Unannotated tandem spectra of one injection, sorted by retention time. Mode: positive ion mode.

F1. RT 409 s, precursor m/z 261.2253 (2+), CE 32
strong (>30%): 112.1122 202.6671 211.1803 252.7116 261.2253
medium (5-30%): 55.0546 58.0655 83.0855 84.0809 98.0962 129.1391 174.1384 203.1697 211.6824 221.1535 243.7052 252.2188 253.2135 293.2226 393.3086 464.3873
weak (<5%): 86.0963 110.0971 113.1152 120.0812 151.1355 173.1313 174.6412 174.9718 193.6621 202.1623 215.1778 253.7171 276.1976 347.2740 364.2964

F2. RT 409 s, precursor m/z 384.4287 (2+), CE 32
strong (>30%): 368.4159 368.9164
medium (5-30%): 61.9394 126.7646 161.3214 215.8911 692.7703

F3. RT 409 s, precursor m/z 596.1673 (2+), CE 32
strong (>30%): 84.0445 86.0965 110.0715 136.0759 147.0766 596.1635
medium (5-30%): 84.0808 101.0712 102.0552 129.0667 129.1019 130.0499 140.0708 175.0720 185.1652 195.0829 203.1034 215.1384 223.1087 231.0979 235.1447 310.1404 320.1240 338.1339 437.2034 462.2976 463.3011 549.7614 607.0531 724.8480 725.1107 725.3633 748.1323 748.3925 752.8702 1169.3544

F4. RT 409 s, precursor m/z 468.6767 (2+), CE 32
strong (>30%): 110.0714 159.0917 201.1235 468.6763
medium (5-30%): 86.0966 88.0398 130.0659 141.1023 156.1018 188.0710 205.0985 227.0802 229.1154 253.0926 293.0841 342.1066 411.1643 459.6706 460.1700 479.1646 480.1730 617.2374 708.2333 710.2756 732.2493 750.2690 914.3693
weak (<5%): 146.0593 156.0271 252.0595 293.1606 320.1244 366.6306 408.1853 522.1528 595.2408

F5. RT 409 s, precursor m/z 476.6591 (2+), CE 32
strong (>30%): 159.0919 467.6548 476.6599
medium (5-30%): 86.0966 110.0715 130.0656 132.0811 160.0964 188.0714 250.5812 259.0950 272.1032 308.0948 316.6086 317.1114 329.6155 365.6094 374.6146 381.1071 383.6200 398.1359 410.1402 419.1438 424.1491 457.1814 468.1517 496.1386 766.2290
weak (<5%): 201.1235 253.0937 284.0912 375.1182 387.0666 413.0898 419.6470 748.2320

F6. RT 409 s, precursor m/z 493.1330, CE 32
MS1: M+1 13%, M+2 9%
strong (>30%): 413.1761
medium (5-30%): 493.1340
weak (<5%): 84.0807 110.0709 239.0880 261.0616 302.7742 309.1289 373.1827 395.1714

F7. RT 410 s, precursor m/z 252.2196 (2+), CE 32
strong (>30%): 84.0810 98.0961 112.1121 201.6594 202.6663 252.2182
medium (5-30%): 55.0547 58.0653 70.0190 81.0701 83.0856 84.9600 100.0765 114.0918 121.0886 126.5165 171.8084 173.1316 174.1378 202.1614 207.9809 215.1764 219.1402 219.9817 237.9076 237.9928 243.1985 243.7087 291.2063 302.7855 314.8958 502.0908

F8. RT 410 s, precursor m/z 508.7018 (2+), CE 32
strong (>30%): 110.0715 156.0770 201.1232 462.2867
medium (5-30%): 83.0605 86.0961 95.0610 111.0751 112.0869 120.0657 127.0614 157.0799 158.0814 444.2717 460.2785 461.2855 463.2849 464.3036 490.2828
weak (<5%): 93.0453 113.0901 130.0662 141.1030 229.1195 253.0934 483.1462 788.2908

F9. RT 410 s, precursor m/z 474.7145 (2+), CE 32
strong (>30%): 70.0652 84.0807 86.0963 110.0714 120.0806 213.0977 231.1125 249.1252 310.1518
medium (5-30%): 84.0443 101.0718 102.0536 129.1035 216.0947 235.1165 259.1083 302.7906 439.0152 457.2078 568.2543

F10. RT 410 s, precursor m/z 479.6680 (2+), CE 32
strong (>30%): 110.0717 434.2910
medium (5-30%): 72.0804 84.0443 84.0805 86.0962 102.0552 115.0496 119.8194 119.8353 129.1026 130.0484 130.0672 147.0774 157.0613 159.0905 201.1247 237.1621 332.2218 350.2335 363.2234 416.2803 435.3068 461.3018 469.6654 474.9896 494.9359 571.2966 571.6279 571.9636 603.6343 603.9768 604.3101 609.6501 936.3368
weak (<5%): 185.0566

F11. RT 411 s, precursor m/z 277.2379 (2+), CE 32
strong (>30%): 58.0655 84.0810 112.1123 202.6668 208.8848 218.8699 235.1711 252.2083 252.7156 261.2261 268.2166 268.7205 277.2406
medium (5-30%): 55.9354 70.0653 83.0863 98.0970 113.1159 124.9931 174.1372 190.8752 202.1611 210.6745 211.1830 215.1803 232.0967 236.8815 248.9931 259.2144 259.7169 260.7190 262.8864 262.9847

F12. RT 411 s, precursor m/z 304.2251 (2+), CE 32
strong (>30%): 295.7124 304.2259
medium (5-30%): 58.0655 84.0808 112.1122 258.1795 264.7104 286.7075 295.2232 296.2140 479.3107
weak (<5%): 70.0649 72.0807 75.0917 81.0694 98.0965 113.1158 129.1384 195.6800 218.8697 220.8849 236.1848 249.1785 258.6809 265.2115 273.2267 273.7154 281.1851 282.2319 287.2088 301.2174 389.2305 417.3130 461.3096 533.3574 550.3835

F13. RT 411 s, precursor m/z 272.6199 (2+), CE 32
strong (>30%): 202.9126 258.9006 272.6198
medium (5-30%): 67.9354 85.0287 110.0715 156.0763 188.8980 201.9163 202.8765 203.8824 213.1049 216.8907 218.8698 220.8848 230.9068 234.9033 240.6110 240.8930 246.0523 257.9069 263.6147 264.7112 281.6280 297.1870 371.1565 389.1647
weak (<5%): 84.9599 98.2453 138.3591 146.0626 184.9017 254.6120 259.8715 264.1418 315.1955

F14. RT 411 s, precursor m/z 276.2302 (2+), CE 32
strong (>30%): 84.0807 112.1121 201.6602 267.7172 276.2315
medium (5-30%): 58.0655 72.0806 83.0857 98.0969 129.1395 173.1328 194.6550 196.6790 202.1611 208.8828 210.1725 214.1692 216.6644 218.8688 230.0690 236.8800 242.6985 251.7045 252.2081 258.7135 260.2178 260.7208 261.9021 267.2251 268.2194 291.2072 301.9827 391.2902
weak (<5%): 55.0544 188.1669 264.8536

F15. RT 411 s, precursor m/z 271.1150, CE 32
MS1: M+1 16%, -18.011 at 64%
strong (>30%): 84.9603 197.0796 200.9177 228.9105 256.9085
medium (5-30%): 123.0421

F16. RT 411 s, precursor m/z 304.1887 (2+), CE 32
strong (>30%): 58.0654 84.0808 112.1122 295.7121 296.2144
medium (5-30%): 98.0970 129.1388 258.1785 264.7112 273.7182 286.7068 287.2095 295.2202 417.3126 479.3091
weak (<5%): 55.0544 70.0652 72.0807 75.0916 113.1155 186.6725 195.6783 218.8691 236.1831 249.1771 258.6803 265.2141 267.1837 273.2208 281.1840 282.2310 295.6331 435.3244 461.2969 480.3161 550.3881

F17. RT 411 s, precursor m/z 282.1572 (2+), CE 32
strong (>30%): 253.8839 272.6200 300.0623
medium (5-30%): 72.1262 110.0719 112.1128 113.9660 156.0780 171.7693 195.0909 213.0991 235.8707 246.1617 284.0341 285.0091 301.0605

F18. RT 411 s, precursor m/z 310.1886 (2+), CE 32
strong (>30%): 287.1855 310.1904
medium (5-30%): 110.0718 246.1700 255.1775 255.6771 264.1824 264.6812 278.1817 278.6764 287.6878 301.1818
weak (<5%): 57.6697 64.1907 84.0802 218.8697 263.9019 269.1728 272.6118 302.1999

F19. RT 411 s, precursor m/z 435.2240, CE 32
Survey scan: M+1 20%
strong (>30%): 86.0966 110.0713 112.1121 113.0714 226.1551 254.1504 305.1148
medium (5-30%): 84.0810 201.1239

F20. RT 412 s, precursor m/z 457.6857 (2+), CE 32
strong (>30%): 201.1237
medium (5-30%): 86.0968 88.0397 110.0716 141.1038 156.1019 183.1138 202.1282 229.1195 253.0942 349.1277 482.1642 686.2549
weak (<5%): 130.0656 133.0614 159.0924 181.1105 184.0969 188.0722 235.0833 236.0686 305.6700 350.1133 367.1306 368.1307 669.2354 687.2432

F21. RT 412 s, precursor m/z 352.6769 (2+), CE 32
strong (>30%): 86.0965 106.0499 240.0980 355.1246
medium (5-30%): 60.0446 84.0446 88.0396 102.0551 129.0661 201.1237 212.1043 326.1568 338.1014 356.1216 373.1350 486.2163
weak (<5%): 52.0694 84.0807 87.0999 101.0717 112.1133 147.0773 195.0764 222.0897 223.0728 229.1150 229.6138 241.0948 244.0911 247.1313 258.1103 272.0901 417.7422 440.2136 458.2322 600.3080

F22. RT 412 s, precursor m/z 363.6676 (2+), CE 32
strong (>30%): 84.0446 86.0965 106.0500 128.0320 240.0987 355.1241 377.1087
medium (5-30%): 60.0448 102.0543 129.0659 201.1239 212.1043 241.1134 305.1218 323.1346 338.1003 354.2026 356.1248 360.0783 373.1355 395.1221 423.1872 440.2162 468.2104 469.2265 490.1860 508.1985 603.2729
weak (<5%): 84.0806 87.0995 88.0394 147.0776 195.0776 219.1339 223.0696 473.1677

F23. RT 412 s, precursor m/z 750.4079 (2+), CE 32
strong (>30%): 129.1024 130.0497 147.0771 185.1648 213.1608 226.1182 231.0983 241.0807 243.1427 257.1212 258.1067 403.2317 517.2700 571.2924 588.3109 687.3771
medium (5-30%): 110.0715 185.0916 203.1032 205.0989 212.1038 213.0889 242.1503 259.0954 275.1363 341.2220 360.1421 442.2481 635.8231 644.3270 700.3539 800.4547 813.4227 912.4924 929.4855 1159.5896

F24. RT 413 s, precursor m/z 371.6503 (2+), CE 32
strong (>30%): 84.0445 86.0966 362.6451 363.1426
medium (5-30%): 60.0448 102.0552 129.0660 298.6163 305.1326 307.1292 319.1282 319.6224 321.0891 328.1339 345.1257 353.6412 354.1331 354.6275 363.6378 371.6495
weak (<5%): 106.0492 253.5805 286.1474 289.6131 296.0534 296.1245 296.6194 307.6298 310.6167 311.1169 322.0731 328.6309 339.1007 345.6253 362.5413 438.1527

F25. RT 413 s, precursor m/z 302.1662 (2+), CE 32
strong (>30%): 130.0651 159.0917 188.0704 268.1403 270.1584 270.6588
medium (5-30%): 70.0653 84.0443 86.0964 102.0552 112.0872 115.0860 132.0811 146.0605 170.0598 187.0870 189.0735 205.0976 209.0918 240.1456 251.1130 269.1229 284.1545 284.6577 286.1509 353.2305 381.2231 398.2509 399.2383 456.2556
weak (<5%): 131.0685 144.0810 160.0940 279.1644 371.2373 382.2258

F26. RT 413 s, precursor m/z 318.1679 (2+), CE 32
strong (>30%): 110.0715 156.0767 221.1024 249.0983 267.1093 297.1843 315.1953
medium (5-30%): 84.0447 85.0286 93.0702 102.0545 159.1171 166.0616 176.0826 181.1030 185.0956 187.1125 201.1276 202.8747 204.0770 213.1256 217.1230 218.8686 220.8833 250.1043 268.1101 279.1724 285.1172 291.1529 291.6549 298.1888 300.1557 316.2050 322.9447 333.2038 488.2838

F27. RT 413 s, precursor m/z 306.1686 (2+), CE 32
strong (>30%): 110.0720 132.0813 159.0923 170.0606 297.6561
medium (5-30%): 58.0656 84.0810 86.0963 112.1134 132.1015 144.0830 166.0609 178.2548 189.6023 219.8711 220.1062 221.8826 237.1351 260.1481 296.6840 297.7232 298.1560 320.7346

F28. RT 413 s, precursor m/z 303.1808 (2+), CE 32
strong (>30%): 159.0913 188.0702 248.1676 270.6579 271.1707 271.6707 280.1765
medium (5-30%): 84.0807 86.0962 109.0636 110.0711 112.0873 112.1127 130.0653 131.0685 160.0954 165.5608 189.0739 248.6696 257.1748 268.1400 269.1433 270.9181 271.9109 280.6808 285.6954 288.9290 294.1725 295.7130 357.6207 391.2976

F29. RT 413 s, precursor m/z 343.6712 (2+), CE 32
strong (>30%): 84.0445 86.0967 201.1248 326.1499
medium (5-30%): 56.0867 62.1351 74.2462 106.0498 129.0657 227.1518 240.0973 297.8770 315.8849

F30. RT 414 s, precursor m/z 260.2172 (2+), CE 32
strong (>30%): 112.1121 201.6594 210.1728 251.7039 260.2210
medium (5-30%): 55.0546 58.0654 81.0701 83.0855 84.0807 85.0286 98.0959 121.0889 138.6249 173.1296 183.9120 185.9276 202.1621 210.6742 213.9617 219.1389 227.9395 242.7008 251.2109 252.2035 291.2061 391.2941 462.3672
weak (<5%): 110.0965 129.1385 159.1175 201.1143 201.7027 203.9392 214.1680 223.1758

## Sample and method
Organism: Homo sapiens
Instrument: Thermo Q Exactive HF-X Orbitrap
Clinical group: low semen quality
Birth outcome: Not-live birth
Material: seminal plasma
Run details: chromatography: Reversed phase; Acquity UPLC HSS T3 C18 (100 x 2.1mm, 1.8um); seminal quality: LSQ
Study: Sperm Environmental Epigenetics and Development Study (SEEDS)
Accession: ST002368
